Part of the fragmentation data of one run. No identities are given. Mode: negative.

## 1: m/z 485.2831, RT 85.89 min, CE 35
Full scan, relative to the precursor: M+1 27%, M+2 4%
m/z,intensité [%]
469.3033,100.0
470.3567,64.0
421.4106,54.9
280.1418,40.6
429.3545,31.8
428.3195,19.5
422.4952,12.6
430.2729,11.6
427.4393,7.1
413.2180,6.8
471.4216,6.6
455.2600,6.0
467.4209,5.3
386.2783,4.9

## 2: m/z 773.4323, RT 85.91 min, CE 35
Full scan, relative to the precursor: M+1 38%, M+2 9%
m/z,intensité [%]
729.4517,100.0
753.3807,58.1
755.2087,35.6
757.5273,28.1
493.1533,27.2
312.0084,26.3
505.3669,26.0
738.9399,22.8
681.7040,22.0
405.0556,20.3
771.5444,19.7
677.5908,19.5
709.7797,16.9
731.1666,16.8

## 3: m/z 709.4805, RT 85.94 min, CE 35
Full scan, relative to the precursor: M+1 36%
m/z,intensité [%]
279.2464,100.0
447.2444,14.0
448.3057,8.8
671.1158,2.4
691.7280,2.4

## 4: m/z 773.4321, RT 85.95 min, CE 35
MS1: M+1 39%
m/z,intensité [%]
729.6282,100.0
755.0249,62.6
577.8389,46.4
753.8243,29.5
405.1021,27.8
317.2493,23.6
723.0939,23.0
759.5441,21.7
481.1451,20.6
539.2294,18.3
579.3601,17.6
731.2540,17.6
714.8286,17.3
715.6454,16.3

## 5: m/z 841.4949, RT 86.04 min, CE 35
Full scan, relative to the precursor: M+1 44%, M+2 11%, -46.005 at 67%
m/z,intensité [%]
738.0236,100.0
531.4639,74.2
826.2455,63.2
812.3659,62.6
551.3173,55.7
740.4450,53.9
398.3080,45.1
752.2625,42.5
744.3353,39.2
589.4879,36.8
693.0215,35.3
590.4592,34.6
734.7568,33.0
650.5491,31.5

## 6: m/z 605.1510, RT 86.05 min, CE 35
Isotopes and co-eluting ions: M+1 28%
m/z,intensité [%]
269.1208,100.0
563.2209,58.3
545.2287,39.2
473.1296,30.3
443.1327,4.6
455.2254,4.3
311.0743,2.6
587.1796,2.6

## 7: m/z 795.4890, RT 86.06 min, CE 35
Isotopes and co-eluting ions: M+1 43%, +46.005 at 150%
m/z,intensité [%]
750.4623,100.0
732.0452,93.8
309.3063,65.2
327.2280,48.7
253.1015,41.3
546.3046,38.8
545.2641,23.9
328.3676,23.8
291.2033,23.3
485.8909,22.2
310.2768,21.3
250.2068,18.5
731.0969,17.1
564.3912,16.1

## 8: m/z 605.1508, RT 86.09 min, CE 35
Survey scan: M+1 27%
m/z,intensité [%]
269.0851,100.0
563.2641,70.2
545.2237,39.4
473.1952,26.2
311.0567,5.2
443.2538,3.5
586.9614,2.0

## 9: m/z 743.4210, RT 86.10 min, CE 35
m/z,intensité [%]
507.3764,100.0
279.3301,13.1
277.3100,6.7
255.2213,6.3
415.3066,2.9
413.3538,2.5

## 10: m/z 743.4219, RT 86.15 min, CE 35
m/z,intensité [%]
507.3048,100.0
279.2140,14.7
277.3483,6.1
255.2258,5.5
413.2428,2.1
415.0509,2.1

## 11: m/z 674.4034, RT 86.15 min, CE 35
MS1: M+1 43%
m/z,intensité [%]
215.2012,100.0
279.3046,86.3
476.4268,48.4
654.0546,6.4
412.4008,5.1
394.2108,3.9
606.2101,3.6
656.5716,3.5
655.2853,3.1
611.5693,3.1
458.4438,2.7
629.8920,2.5

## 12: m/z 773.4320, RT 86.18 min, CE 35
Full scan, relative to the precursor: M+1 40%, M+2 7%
m/z,intensité [%]
726.4163,100.0
694.9017,67.9
648.9200,45.8
695.6996,29.8
728.0309,29.3
637.3682,28.7
729.1100,28.5
405.9782,26.8
535.2480,26.0
709.0348,19.1
628.7691,18.3
638.4614,17.6
503.2047,17.0
755.2008,14.2

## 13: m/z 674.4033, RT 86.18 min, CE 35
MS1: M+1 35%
m/z,intensité [%]
279.2592,100.0
215.1201,94.2
476.4084,38.0
655.2167,6.2
313.1136,2.9
606.0058,2.8
638.5353,2.6
630.5962,2.3
652.3680,2.3
307.0641,2.1

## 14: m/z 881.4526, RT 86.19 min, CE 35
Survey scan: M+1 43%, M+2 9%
m/z,intensité [%]
863.2491,100.0
763.3847,60.7
803.5254,60.1
821.6198,46.4
745.3351,25.9
837.1483,25.2
801.1978,22.2
445.1614,20.6
819.4493,20.4
687.1709,19.9
509.9213,19.0
861.2021,18.1
777.8647,17.6
581.0718,15.6

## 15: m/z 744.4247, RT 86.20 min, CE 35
m/z,intensité [%]
507.2816,100.0
508.2380,27.1
279.2916,12.0
277.3314,6.6
415.2042,2.9
489.5206,2.2
413.2138,2.1
487.3322,2.1

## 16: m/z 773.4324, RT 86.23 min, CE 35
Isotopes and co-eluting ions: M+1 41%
m/z,intensité [%]
727.1953,100.0
645.4455,46.7
535.4617,33.8
697.7514,30.8
497.2247,30.4
537.0148,29.8
755.7369,29.7
728.9109,26.1
436.6612,25.5
549.6454,25.2
489.5214,22.6
451.9023,20.7
745.2177,18.9
695.1998,18.1

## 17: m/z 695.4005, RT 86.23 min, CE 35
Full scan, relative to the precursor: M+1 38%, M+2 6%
m/z,intensité [%]
631.0768,100.0
676.8589,16.8
677.5066,15.5
441.3334,12.2
537.4832,10.6
463.2777,7.7
651.4904,6.5
459.4662,4.9
674.9376,4.6
415.3675,4.4
439.2541,4.0
279.2466,3.9
224.9787,3.6
209.1679,3.6

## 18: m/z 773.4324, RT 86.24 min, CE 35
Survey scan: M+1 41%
m/z,intensité [%]
728.3211,100.0
714.6020,46.8
699.7964,29.5
754.9405,27.4
705.7933,20.0
729.1738,19.2
277.2301,16.2
521.3572,15.6
730.8989,15.0
395.3990,13.2
694.8604,13.2
293.0626,12.9
706.9236,12.1
428.4224,11.7

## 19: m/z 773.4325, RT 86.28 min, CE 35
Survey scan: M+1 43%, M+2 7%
m/z,intensité [%]
728.6309,100.0
755.1279,62.5
714.4440,60.1
756.5430,29.4
727.8766,28.5
689.9948,16.1
546.1744,14.5
710.9124,13.8
376.4082,12.2
730.0450,11.8
404.2131,11.8
699.0167,11.3
562.5687,10.1
444.3480,9.0

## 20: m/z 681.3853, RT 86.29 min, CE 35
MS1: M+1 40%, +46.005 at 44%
m/z,intensité [%]
449.2334,100.0
431.2773,37.1
249.2638,34.8
662.7593,12.7
637.1811,11.0
211.1279,8.0
331.0273,7.0
663.5126,7.0
213.2238,6.0
519.3039,5.0
280.9818,4.9
253.1504,4.9
621.4136,4.7
635.1848,4.6

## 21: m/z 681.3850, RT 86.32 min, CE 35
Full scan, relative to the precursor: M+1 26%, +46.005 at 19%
m/z,intensité [%]
449.3676,100.0
249.2316,41.7
637.0782,18.6
431.4373,18.0
430.7922,17.7
663.3762,14.0
213.2022,10.4
445.2729,6.0
211.1849,5.1
253.2330,4.6
480.8783,4.4
621.4827,3.1
281.0943,2.8
331.1618,2.6

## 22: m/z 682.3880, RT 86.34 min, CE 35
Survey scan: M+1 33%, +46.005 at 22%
m/z,intensité [%]
449.2391,100.0
450.2037,47.3
249.2197,33.0
431.3391,24.6
432.3170,11.2
253.2238,9.4
213.0069,8.3
520.1810,8.1
663.3528,7.4
664.6135,4.8
214.2074,4.7
211.1866,4.2
294.3133,3.8
614.4103,3.8

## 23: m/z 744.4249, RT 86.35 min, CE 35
m/z,intensité [%]
507.3259,100.0
508.3248,28.2
277.2791,9.7
255.1907,8.2

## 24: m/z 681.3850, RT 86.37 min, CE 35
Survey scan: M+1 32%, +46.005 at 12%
m/z,intensité [%]
449.2471,100.0
450.2927,50.6
431.3559,47.6
249.1610,44.8
250.1681,17.4
253.1664,9.3
664.5233,8.5
663.4804,7.2
432.3461,6.3
213.1507,5.3
636.6116,3.2
235.0673,3.1
394.3088,3.1
514.1890,2.6

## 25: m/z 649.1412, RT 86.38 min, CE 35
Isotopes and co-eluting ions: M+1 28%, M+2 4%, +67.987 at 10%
m/z,intensité [%]
605.1928,100.0
630.8686,12.7
631.4871,9.5
616.3456,6.6
542.4092,6.2
569.1369,5.0
532.6712,4.6
563.1554,4.5
610.5173,4.2
603.1796,4.0
385.7269,3.9
525.2635,3.9
587.3522,3.5
395.0666,3.4

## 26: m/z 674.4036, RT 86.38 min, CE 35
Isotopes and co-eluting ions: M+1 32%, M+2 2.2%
m/z,intensité [%]
279.3331,100.0
215.1359,77.7
477.3537,40.3
280.3065,39.0
476.4485,31.5
216.1673,26.3
439.1949,13.2
655.0482,11.8
631.0117,9.4
614.8116,8.8
633.2465,6.3
493.5737,5.3
495.3679,5.0
395.1915,4.9

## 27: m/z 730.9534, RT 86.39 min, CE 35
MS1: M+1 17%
m/z,intensité [%]
481.1263,100.0
684.1707,91.7
319.0158,65.4
687.5498,54.6
712.4312,51.8
330.9756,50.7
263.2249,44.8
498.9626,44.4
531.1278,41.5
479.5444,35.3
698.2516,33.4
339.2385,27.9
470.2130,27.5
281.0100,26.1

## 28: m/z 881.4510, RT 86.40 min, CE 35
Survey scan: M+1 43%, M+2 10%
m/z,intensité [%]
837.2903,100.0
821.4228,65.0
795.3939,40.4
863.4877,38.8
675.0228,32.1
763.4285,28.2
681.7648,26.6
729.3701,25.6
803.6456,21.0
701.3225,20.9
844.5834,19.5
764.9178,18.5
680.9602,18.2
745.5978,17.0

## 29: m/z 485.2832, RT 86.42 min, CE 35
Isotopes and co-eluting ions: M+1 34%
m/z,intensité [%]
469.2882,100.0
470.4279,62.3
280.0680,56.2
421.3927,45.1
429.2425,38.2
428.3312,30.0
471.4617,11.1
413.3729,9.0
427.2673,8.6
422.4237,8.1
467.4112,7.1
372.3193,6.9
281.2028,6.3
430.2986,6.2

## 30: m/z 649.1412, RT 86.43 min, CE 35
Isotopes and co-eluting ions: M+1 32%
m/z,intensité [%]
605.0941,100.0
630.5311,13.1
631.5410,11.8
589.4763,7.2
629.0408,7.0
587.5975,6.3
611.5056,5.9
545.1422,4.9
612.9238,4.3
546.9680,4.1
417.3757,3.3
491.8055,3.1
572.8925,2.7
291.3385,2.2

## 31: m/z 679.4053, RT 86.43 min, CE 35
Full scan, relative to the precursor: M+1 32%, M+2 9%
m/z,intensité [%]
635.1572,100.0
447.1862,22.1
211.2538,19.0
249.2413,15.9
661.8304,9.4
429.2853,8.7
634.0025,7.7
593.0971,6.5
651.1049,4.6
645.3112,4.1
660.8951,3.8
599.2993,3.7
543.1802,3.5
605.1831,2.9

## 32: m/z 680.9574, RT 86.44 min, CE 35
m/z,intensité [%]
449.2448,100.0
249.2176,31.9
431.3413,28.3
213.1386,8.7
253.1709,7.5
636.1852,4.4
235.1068,3.7
287.0695,2.5
637.2751,2.1

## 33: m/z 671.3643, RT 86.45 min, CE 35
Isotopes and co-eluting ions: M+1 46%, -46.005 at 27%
m/z,intensité [%]
625.0765,100.0
249.1487,81.7
653.3697,78.9
485.2156,69.8
627.2406,53.3
375.3530,32.7
279.3215,29.3
607.4752,29.3
409.2657,28.1
343.1042,24.0
441.0970,19.8
393.1783,19.0
606.7092,17.4
357.2967,16.6

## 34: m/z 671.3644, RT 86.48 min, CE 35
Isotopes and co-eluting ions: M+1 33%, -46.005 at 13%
m/z,intensité [%]
625.0211,100.0
249.2035,68.8
485.1103,59.2
627.3249,30.6
652.4392,20.1
279.3367,19.7
653.2433,18.9
309.1223,12.4
253.0123,12.2
265.2025,11.8
632.3974,11.2
607.1207,10.8
587.4560,9.9
626.4584,9.2

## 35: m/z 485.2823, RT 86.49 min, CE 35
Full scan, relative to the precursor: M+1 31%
m/z,intensité [%]
469.3414,100.0
470.3620,66.8
421.4018,51.6
280.2098,48.7
429.3584,27.8
428.2820,20.3
422.5026,10.4
430.4715,9.2
471.3805,8.4
427.3575,8.2
455.3311,7.3
467.3847,6.7
281.2072,6.6
439.2793,5.6

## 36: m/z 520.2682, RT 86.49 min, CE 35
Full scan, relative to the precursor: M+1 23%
m/z,intensité [%]
433.3162,100.0
501.4202,12.1
502.4145,8.2
503.4642,7.7
153.0350,7.5
475.5010,4.0
476.3932,3.2
474.0955,3.1
504.5124,2.1

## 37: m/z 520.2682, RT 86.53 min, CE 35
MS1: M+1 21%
m/z,intensité [%]
433.3137,100.0
152.9140,9.7
501.4440,7.9
502.4676,7.7
474.3476,5.5
503.3759,4.9
475.4573,3.6
504.4261,3.0
476.5594,2.5

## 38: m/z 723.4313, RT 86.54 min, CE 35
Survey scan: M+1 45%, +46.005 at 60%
m/z,intensité [%]
447.2842,100.0
211.2092,73.8
253.1645,54.2
705.3522,51.5
511.0120,39.8
679.0513,38.0
275.2255,32.8
279.3032,32.7
663.3315,26.8
702.9808,25.1
637.0699,21.3
665.3008,20.3
619.2093,20.1
677.3304,16.5

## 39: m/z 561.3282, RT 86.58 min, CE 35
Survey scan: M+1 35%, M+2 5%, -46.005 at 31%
m/z,intensité [%]
515.2332,100.0
279.2792,92.7
253.0339,23.9
543.2304,13.9
517.3212,11.4
514.5689,7.2
538.7460,6.2
455.1890,3.4
292.9984,3.3
540.8995,3.2
499.5104,3.0
501.5031,2.5
542.2213,2.4
520.9313,2.3

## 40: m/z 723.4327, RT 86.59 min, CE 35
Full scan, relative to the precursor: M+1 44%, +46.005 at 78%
m/z,intensité [%]
447.2624,100.0
293.2632,82.2
211.2258,49.2
253.0389,31.3
705.2502,27.3
279.1844,20.0
663.3768,19.2
410.1932,18.6
235.1451,16.7
702.9122,14.7
275.1552,14.6
701.1860,13.5
679.2655,13.4
571.6903,13.0

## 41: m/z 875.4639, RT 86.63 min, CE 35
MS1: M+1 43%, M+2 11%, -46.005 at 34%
m/z,intensité [%]
854.9081,100.0
829.2148,78.4
831.0786,29.3
815.8289,24.7
717.6865,20.4
832.3310,19.2
510.0215,17.2
837.6566,16.4
811.3644,16.2
623.1960,15.2
772.6883,11.9
389.3566,11.8
687.5541,11.4
774.3331,10.9

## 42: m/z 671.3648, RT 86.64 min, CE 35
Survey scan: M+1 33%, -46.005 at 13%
m/z,intensité [%]
625.9704,100.0
486.1033,28.4
654.3994,26.5
250.2100,26.1
279.3057,21.4
485.1579,14.5
520.2801,9.8
587.4565,9.5
626.6357,9.1
628.3575,8.2
343.9131,8.2
362.0483,7.7
462.1068,6.4
416.2920,6.3

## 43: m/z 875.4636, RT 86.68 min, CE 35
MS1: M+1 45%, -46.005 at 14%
m/z,intensité [%]
829.2363,100.0
855.0179,47.5
816.9025,41.8
807.2336,19.4
627.4915,19.3
528.3127,18.0
592.1823,17.7
543.2668,15.1
643.5878,15.0
797.0157,14.7
845.5477,13.8
619.2899,13.4
839.1845,12.6
527.4330,12.1

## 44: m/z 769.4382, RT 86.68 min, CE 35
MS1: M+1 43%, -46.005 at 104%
m/z,intensité [%]
723.5513,100.0
751.5257,88.1
255.1469,64.3
725.2732,55.6
753.3039,55.6
716.9374,45.5
590.6998,39.9
685.3600,39.7
618.3544,38.2
441.0657,28.6
735.4822,27.2
489.5814,26.5
717.5453,24.3
507.4766,23.4

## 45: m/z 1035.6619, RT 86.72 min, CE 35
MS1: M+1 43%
m/z,intensité [%]
936.6652,100.0
871.9557,59.4
539.9175,55.2
867.6696,54.6
995.2479,38.2
973.3489,36.1
841.4896,33.9
911.0444,33.8
951.4781,18.9
968.9609,16.8
821.7510,14.9
948.7755,14.8

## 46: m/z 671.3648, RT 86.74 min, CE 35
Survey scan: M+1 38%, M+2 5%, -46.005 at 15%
m/z,intensité [%]
625.6027,100.0
279.3430,37.4
628.1649,36.0
608.1431,28.7
626.4517,26.1
596.3150,20.0
654.4255,17.9
486.1008,16.4
249.1968,15.8
295.3478,13.1
436.2876,11.0
252.9141,10.8
321.2806,9.3
655.8087,9.1

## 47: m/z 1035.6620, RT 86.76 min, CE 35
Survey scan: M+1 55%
m/z,intensité [%]
1015.6560,100.0
540.1249,91.2
1005.5505,46.0
565.2638,45.1
1017.6647,43.9
958.8230,32.5
745.6492,23.2
415.0927,18.6
705.4407,18.2
898.7974,10.4
719.9431,9.2

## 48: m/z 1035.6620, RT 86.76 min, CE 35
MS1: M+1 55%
m/z,intensité [%]
788.2411,100.0
1018.2825,34.2
931.9506,31.5
976.7708,23.9
705.3987,15.1
845.7621,12.5
729.9777,11.6
990.3279,11.4
997.9221,10.2

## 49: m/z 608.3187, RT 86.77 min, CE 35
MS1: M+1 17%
m/z,intensité [%]
520.2805,100.0
564.1390,61.0
589.8007,30.6
548.2721,20.1
562.5330,20.0
269.2590,16.0
545.7938,15.6
540.2858,14.5
561.8313,14.4
566.1989,12.9
549.9194,11.3
531.6823,11.3
590.8262,8.8
438.2970,8.6

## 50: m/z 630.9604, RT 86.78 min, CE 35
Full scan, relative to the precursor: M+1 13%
m/z,intensité [%]
281.0628,100.0
587.3630,98.3
431.0729,82.1
369.2479,78.8
381.0328,78.1
331.1343,75.3
563.2352,68.7
279.1866,67.4
480.9014,64.5
612.3791,59.6
199.2299,51.8
280.2238,47.9
385.0044,39.9
448.2534,37.7

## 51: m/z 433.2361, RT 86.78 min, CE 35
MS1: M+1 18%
m/z,intensité [%]
152.9633,100.0
387.1013,18.6
415.3116,10.2
171.0407,6.6
388.9491,4.7
373.1336,4.3
227.1100,3.6
150.9781,3.0
393.0982,2.5
373.8960,2.0

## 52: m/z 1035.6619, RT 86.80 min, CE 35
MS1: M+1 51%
m/z,intensité [%]
574.2545,100.0
991.8925,83.3
976.4684,75.4
706.5966,72.9
1018.4749,67.1
993.2896,57.3
994.2395,40.0
688.6631,38.0
788.5308,37.9
705.5524,37.9
540.2922,29.1

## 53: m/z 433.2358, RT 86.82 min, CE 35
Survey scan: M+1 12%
m/z,intensité [%]
152.9429,100.0
387.2180,16.5
415.2832,9.9
171.0046,6.0
389.2804,5.8
413.2551,4.9
371.3528,4.0
391.3286,2.3
375.3938,2.1

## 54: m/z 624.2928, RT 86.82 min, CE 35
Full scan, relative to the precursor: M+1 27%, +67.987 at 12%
m/z,intensité [%]
540.2321,100.0
480.3604,24.7
579.6413,14.2
604.9715,11.8
605.7862,11.5
580.4724,9.0
578.2797,8.7
481.2262,8.4
564.2195,8.2
562.3753,5.7
450.4976,5.2
329.2307,4.8
538.8570,4.6
565.4338,4.4

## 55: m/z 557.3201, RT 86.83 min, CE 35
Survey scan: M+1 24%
m/z,intensité [%]
480.3025,100.0
513.0480,47.2
375.1164,43.9
539.7371,15.7
538.8678,15.4
469.3896,14.8
444.3973,13.9
485.2780,9.0
385.4327,7.8
511.0731,7.8
522.6669,7.1
497.5346,6.9
429.3391,6.3
327.3337,5.9

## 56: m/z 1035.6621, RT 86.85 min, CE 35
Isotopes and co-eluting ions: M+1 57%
m/z,intensité [%]
1018.1185,100.0
433.3705,82.6
912.7233,77.2
577.3176,70.2
904.9458,51.0
585.4987,49.3
792.5792,49.2
915.5657,44.7
1016.9700,40.5
735.8702,30.6
907.5946,24.7
704.5845,22.4
892.8624,20.1

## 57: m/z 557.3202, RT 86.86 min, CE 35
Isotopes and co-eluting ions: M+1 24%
m/z,intensité [%]
480.3726,100.0
513.1734,72.3
375.1542,35.5
538.8220,23.4
443.8458,17.0
433.0374,11.4
497.5106,10.5
488.6532,10.0
418.4846,9.8
537.2929,8.6
539.6630,8.6
532.8755,7.4
299.1514,7.0
437.5111,6.8

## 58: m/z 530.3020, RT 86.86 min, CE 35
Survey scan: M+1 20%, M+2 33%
m/z,intensité [%]
480.3941,100.0
281.0909,3.5

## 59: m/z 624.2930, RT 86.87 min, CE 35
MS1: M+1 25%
m/z,intensité [%]
540.1479,100.0
480.3282,13.9
606.3284,12.3
563.8569,9.0
605.4754,6.0
609.6524,5.9
579.7578,4.8
588.3528,3.8
580.5281,3.1
607.4373,3.0
385.0443,2.9
564.7355,2.8
325.2218,2.7
565.3555,2.5

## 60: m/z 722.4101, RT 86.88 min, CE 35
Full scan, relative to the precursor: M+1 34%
m/z,intensité [%]
703.7842,100.0
484.7523,72.3
674.3053,46.2
706.4974,36.8
671.6522,35.8
662.6951,34.7
678.1153,33.8
703.1494,31.9
648.5039,28.1
491.4442,27.1
449.3734,26.6
226.9631,24.7
685.3649,23.3
622.4166,20.0

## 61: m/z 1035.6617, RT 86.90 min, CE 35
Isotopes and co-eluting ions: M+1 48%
m/z,intensité [%]
893.1307,100.0
950.2007,76.4
994.4678,44.0
863.5525,41.3
385.2697,37.5
542.4898,35.8
1019.6975,33.7
974.7847,31.5
481.3742,27.3
831.6210,27.3
861.5204,25.2
534.1282,21.0
933.3054,18.9

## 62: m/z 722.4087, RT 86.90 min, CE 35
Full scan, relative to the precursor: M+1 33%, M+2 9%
m/z,intensité [%]
703.7208,100.0
662.3892,45.4
624.4817,39.7
650.6854,35.2
491.1570,33.5
485.4736,30.3
480.3140,28.1
561.4995,27.0
549.1996,23.3
465.1323,22.1
587.7400,18.9
659.2418,17.2
677.7519,17.1
522.0948,16.7

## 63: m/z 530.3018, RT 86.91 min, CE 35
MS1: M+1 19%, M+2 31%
m/z,intensité [%]
480.3471,100.0
331.2103,5.1
470.1775,3.1
280.9754,3.0
486.1370,2.6
512.2399,2.3
381.0380,2.3

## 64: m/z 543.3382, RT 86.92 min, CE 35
m/z,intensité [%]
483.4412,100.0
482.5082,27.1
481.3874,22.4
525.1556,4.8
533.7145,3.8
480.3356,3.0
280.1834,2.8
411.2673,2.6
231.1255,2.6
489.8115,2.0

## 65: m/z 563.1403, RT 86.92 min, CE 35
m/z,intensité [%]
269.0487,100.0
431.2361,16.0
311.2062,5.9
519.2660,2.9
443.0490,2.5
543.1202,2.3

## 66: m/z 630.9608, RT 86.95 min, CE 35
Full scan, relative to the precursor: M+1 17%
m/z,intensité [%]
613.1744,100.0
331.1219,99.3
563.3314,86.9
281.1596,86.4
580.2604,52.7
586.6799,51.5
280.3356,51.5
279.1903,48.9
380.7811,48.4
319.0540,48.2
431.0856,38.7
584.6052,32.9
590.2615,32.2
587.4213,30.3

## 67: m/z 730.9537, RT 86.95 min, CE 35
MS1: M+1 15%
m/z,intensité [%]
331.1120,100.0
527.5619,91.7
499.1780,74.0
280.9171,69.2
530.9843,62.4
581.2590,61.1
579.0494,51.6
269.1804,43.9
697.2773,41.6
698.6102,40.6
685.2374,39.5
481.2295,39.4
418.2621,38.5
524.3604,38.5

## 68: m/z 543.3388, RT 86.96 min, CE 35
m/z,intensité [%]
483.3025,100.0
482.2913,22.1
481.3539,18.5
525.3179,5.5
499.3966,4.3
497.4230,2.6

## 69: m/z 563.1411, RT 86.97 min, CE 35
m/z,intensité [%]
269.0654,100.0
431.1001,20.9
545.3928,2.3
443.1254,2.2
311.1763,2.2

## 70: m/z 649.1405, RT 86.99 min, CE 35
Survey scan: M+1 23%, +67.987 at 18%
m/z,intensité [%]
605.1929,100.0
604.2131,9.6
497.3659,8.8
605.8206,6.7
631.5378,6.4
630.3058,6.2
603.0046,5.4
399.2147,5.3
495.3043,4.8
342.3889,4.3
429.3518,4.3
561.2860,3.8
279.1270,3.1
589.4232,3.0

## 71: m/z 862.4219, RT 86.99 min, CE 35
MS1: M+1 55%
m/z,intensité [%]
802.4326,100.0
803.4174,7.8
844.5033,3.4
612.3458,2.6

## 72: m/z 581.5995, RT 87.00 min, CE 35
m/z,intensité [%]
331.0826,100.0
563.5706,94.2
537.3277,92.2
268.9523,39.9
521.2360,39.5
543.4259,35.2
524.0369,31.4
380.9630,26.8
281.0444,26.2
493.4239,25.0
313.3494,24.5
297.2025,20.8
549.4005,19.9
519.5678,19.2

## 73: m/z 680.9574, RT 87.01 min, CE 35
m/z,intensité [%]
636.4278,100.0
621.1245,57.2
381.1121,41.4
663.1677,31.8
480.7806,28.1
330.9521,23.3
634.0873,22.8
419.0515,22.5
431.1144,19.3
483.7837,14.9
640.6572,13.4
449.4844,13.1
315.2650,12.8
607.6390,12.4

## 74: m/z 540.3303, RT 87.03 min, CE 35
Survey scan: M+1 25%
m/z,intensité [%]
480.3055,100.0

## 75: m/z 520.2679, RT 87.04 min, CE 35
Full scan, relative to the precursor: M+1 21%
m/z,intensité [%]
433.2990,100.0
152.9848,9.0
501.3093,8.0
502.4438,5.6
503.4799,3.7
504.2960,3.1
475.3244,2.9

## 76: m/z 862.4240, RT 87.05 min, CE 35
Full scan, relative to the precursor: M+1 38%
m/z,intensité [%]
802.4191,100.0
803.4638,9.7
844.3682,5.6

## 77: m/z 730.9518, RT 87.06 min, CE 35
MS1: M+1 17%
m/z,intensité [%]
381.0626,100.0
331.0018,56.0
269.0229,54.6
531.3274,49.0
480.8912,46.1
457.7127,36.9
712.5554,34.4
683.3316,32.6
666.5522,30.2
281.0288,28.3
431.3397,28.2
690.1205,26.9
684.5919,26.0
369.2313,24.6

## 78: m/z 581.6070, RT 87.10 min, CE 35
m/z,intensité [%]
537.5500,100.0
280.9751,72.7
563.2250,60.9
521.0800,56.8
437.2665,36.2
331.0638,23.0
475.6924,22.0
499.7575,20.6
168.8776,18.1
380.9426,18.1
522.9207,17.8
563.8281,15.3
521.7355,15.1
493.8378,14.9

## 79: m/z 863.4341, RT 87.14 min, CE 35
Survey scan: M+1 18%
m/z,intensité [%]
803.3813,100.0
845.4370,11.4
321.2536,9.8
804.4418,6.4
260.2672,2.2

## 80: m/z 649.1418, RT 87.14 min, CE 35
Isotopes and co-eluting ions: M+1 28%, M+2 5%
m/z,intensité [%]
605.2359,100.0
631.5306,8.5
589.5153,5.0
545.7593,3.9
630.4313,3.7
564.2073,2.9
613.3193,2.6
587.3823,2.5
425.5129,2.3
552.3694,2.3
387.4248,2.3
271.0470,2.1

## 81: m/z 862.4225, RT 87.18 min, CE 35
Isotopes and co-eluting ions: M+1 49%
m/z,intensité [%]
803.4201,100.0
845.3720,11.9
321.3110,7.8
802.3969,6.9
804.4944,5.6
260.1656,3.0

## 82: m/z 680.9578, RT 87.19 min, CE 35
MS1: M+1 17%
m/z,intensité [%]
636.3550,100.0
663.2315,41.4
449.2843,29.6
280.9590,28.4
431.0545,25.7
505.3054,20.1
381.0352,19.3
331.0952,18.2
480.0395,18.1
637.4752,13.9
211.0593,11.0
663.9190,11.0
660.9630,10.9
657.5699,10.7

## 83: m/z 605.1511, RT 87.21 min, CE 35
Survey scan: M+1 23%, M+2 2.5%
m/z,intensité [%]
269.0562,100.0
563.2161,71.1
545.2589,36.0
473.1960,31.5
443.1083,6.2
311.1139,5.7
455.2257,3.4
587.3109,3.1

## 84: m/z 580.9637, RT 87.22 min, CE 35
m/z,intensité [%]
281.0430,100.0
563.4959,87.5
331.1489,77.1
521.2977,66.8
381.2705,60.8
537.5073,55.7
562.2743,54.6
523.7345,51.7
536.3422,46.4
490.2181,32.5
505.7518,30.3
534.3679,29.8
431.2364,27.0
437.0546,26.6

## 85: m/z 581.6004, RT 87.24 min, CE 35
m/z,intensité [%]
563.5253,100.0
331.1842,80.7
381.0160,71.7
521.4236,59.2
537.6844,57.2
281.0329,47.0
507.3466,45.0
545.4432,31.6
539.4388,30.2
523.7657,22.6
559.8946,19.7
319.7526,19.6
382.1302,19.3
371.2515,19.0

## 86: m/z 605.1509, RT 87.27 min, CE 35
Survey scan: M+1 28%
m/z,intensité [%]
269.0428,100.0
563.2831,62.3
473.1945,33.9
545.1773,33.4
443.1859,5.8
311.0951,3.8
455.2393,2.3

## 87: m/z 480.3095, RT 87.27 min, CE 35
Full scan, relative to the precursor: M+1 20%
m/z,intensité [%]
256.3075,100.0
255.2216,61.1
463.5326,3.9
224.0602,3.3
437.3542,2.7
280.9065,2.6
462.8303,2.4
331.1035,2.2
225.2454,2.1

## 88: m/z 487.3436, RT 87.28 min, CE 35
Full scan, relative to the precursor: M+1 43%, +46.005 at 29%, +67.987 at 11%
m/z,intensité [%]
443.4048,100.0
469.4917,90.2
401.3937,45.3
427.4871,31.5
327.3173,11.4
357.3550,6.7
471.3574,3.7
472.5060,3.6
371.3247,3.2
397.3764,2.7
467.0761,2.5
373.4521,2.3
458.9738,2.3

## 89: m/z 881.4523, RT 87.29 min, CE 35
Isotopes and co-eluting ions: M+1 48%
m/z,intensité [%]
863.4523,100.0
745.2955,37.0
837.6535,34.3
861.1943,26.1
803.5378,24.8
759.3057,22.5
775.7662,22.3
537.2785,18.6
763.2331,18.6
731.9300,17.8
845.0421,17.2
816.5886,16.8
802.1488,16.6
807.3231,15.9

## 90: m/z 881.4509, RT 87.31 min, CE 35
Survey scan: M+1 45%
m/z,intensité [%]
863.5224,100.0
803.5002,56.3
801.4016,45.1
821.3602,45.1
763.6978,44.4
559.2685,38.6
840.9821,37.1
581.1442,32.0
837.0634,31.0
707.3956,30.9
745.2341,26.5
566.9257,24.7
749.4597,23.4
507.2139,23.4

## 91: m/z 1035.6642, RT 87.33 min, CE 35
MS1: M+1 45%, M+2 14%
m/z,intensité [%]
1014.9834,100.0
1007.5117,44.0
989.1608,40.5
510.0859,36.5
1017.6049,30.2
730.9673,27.4
924.8964,24.1
827.6045,21.2
999.5278,20.2
986.8452,17.7
832.0432,17.7
741.4884,16.4
864.3959,15.4
922.3440,15.2

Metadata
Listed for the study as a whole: Petroselinum crispum, blank sample
Acquired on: LTQ-FT (Thermo Fisher Scientific)
Sample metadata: cultivar: Paramount; treatment: greenhouse grown; tissue: shoot; organism: Petroselinum crispum
Dataset: LC-MS analysis of parsley
Repository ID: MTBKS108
